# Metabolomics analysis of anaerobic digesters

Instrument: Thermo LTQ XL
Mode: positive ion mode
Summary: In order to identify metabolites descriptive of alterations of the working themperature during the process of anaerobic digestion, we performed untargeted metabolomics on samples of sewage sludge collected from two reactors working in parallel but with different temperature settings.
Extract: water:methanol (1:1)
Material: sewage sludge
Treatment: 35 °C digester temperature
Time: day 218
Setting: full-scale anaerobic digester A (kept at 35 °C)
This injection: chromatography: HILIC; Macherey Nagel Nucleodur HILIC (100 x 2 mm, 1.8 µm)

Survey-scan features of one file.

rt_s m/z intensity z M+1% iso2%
32 310.240 9.5e3 - - -
33 391.283 1.8e4 1 35 -
33 149.022 1.5e4 - - -
33 512.414 1.4e4 - - -
33 371.100 9.3e3 - - -
33 536.437 8.0e3 - - -
34 279.158 2.8e4 1 23 -
34 414.284 1.7e4 - - -
34 294.205 9.2e3 - - -
34 269.247 8.1e3 - - -
35 254.153 6.4e4 - - -
35 270.278 2.2e4 - - -
35 297.242 1.6e4 - - -
35 296.225 1.3e4 - - -
35 385.346 1.2e4 - - -
35 267.231 9.5e3 - - -
35 309.278 8.6e3 - - -
35 255.195 8.5e3 - - -
35 273.184 7.7e3 - - -
36 372.274 9.5e4 1 17 -
36 336.201 2.3e4 - - -
36 393.285 2.1e4 - - -
36 267.171 2.1e4 - - -
36 399.250 2.0e4 - - -
36 319.174 1.4e4 - - -
36 391.341 1.2e4 - - -
36 277.127 1.2e4 - - -
36 333.190 1.0e4 - - -
36 347.315 8.7e3 - - -
36 107.070 7.7e3 - - -
37 333.299 5.9e4 1 20 -
37 322.186 3.1e4 - - -
37 305.159 2.9e4 - - -
37 394.206 1.9e4 - - -
37 329.099 1.4e4 - - -
37 377.180 1.2e4 - - -
37 203.121 9.7e3 - - -
37 245.131 9.0e3 - - -
38 64.015 3.3e5 - - -
38 308.170 1.4e5 1 13 -
38 291.143 9.5e4 - - -
38 350.326 6.8e4 1 14 -
38 319.284 3.4e4 - - -
38 151.096 3.0e4 - - -
38 364.342 1.8e4 - - -
38 205.106 1.5e4 - - -
38 540.533 1.3e4 1 45 -
38 227.127 1.3e4 - - -
38 228.961 8.5e3 - - -
38 568.565 7.9e3 - - -
39 415.211 3.8e5 1 17 -
39 336.310 4.8e4 1 20 -
39 473.263 3.6e4 1 19 -
39 502.279 2.0e4 - - -
39 460.268 1.4e4 - - -
39 133.027 1.2e4 - - -
39 158.153 1.1e4 - - -
39 397.293 1.1e4 - - -
39 249.205 1.0e4 - - -
39 512.502 9.7e3 - - -
40 432.237 3.9e5 1 20 3
40 357.311 4.4e4 1 31 -
40 453.166 2.7e4 - - -
40 124.086 2.4e4 - - -
40 377.325 1.9e4 - - -
40 308.279 1.6e4 - - -
40 408.367 1.6e4 - - -
40 228.232 1.5e4 - - -
40 291.216 1.2e4 - - -
40 104.992 1.2e4 - - -
40 466.409 9.2e3 - - -
40 293.105 7.7e3 - - -
40 425.135 7.7e4 1 19 -
40 445.232 5.0e4 - - -
40 394.352 3.0e4 1 18 -
40 474.247 2.6e4 1 30 -
40 216.159 2.2e4 - - -
40 105.069 1.6e4 - - -
40 369.169 1.5e4 - - -
40 366.285 1.4e4 - - -
40 281.101 1.2e4 - - -
40 267.122 1.1e4 - - -
41 380.337 3.7e4 - - -
41 363.310 2.5e4 - - -
41 570.544 2.0e4 - - -
41 556.528 1.3e4 - - -
41 584.560 1.1e4 1 46 -
41 245.988 9.0e3 - - -
41 524.450 8.7e3 - - -
42 258.242 2.9e5 1 11 -
42 228.195 1.2e5 1 11 -
42 81.987 2.9e4 - - -
42 424.326 1.7e4 - - -
42 352.305 1.1e4 - - -
42 253.162 1.0e4 - - -
42 335.279 9.1e3 - - -
42 298.273 9.0e3 - - -
43 88.075 2.8e5 - - -
43 214.180 2.9e4 - - -
43 237.102 2.5e4 - - -
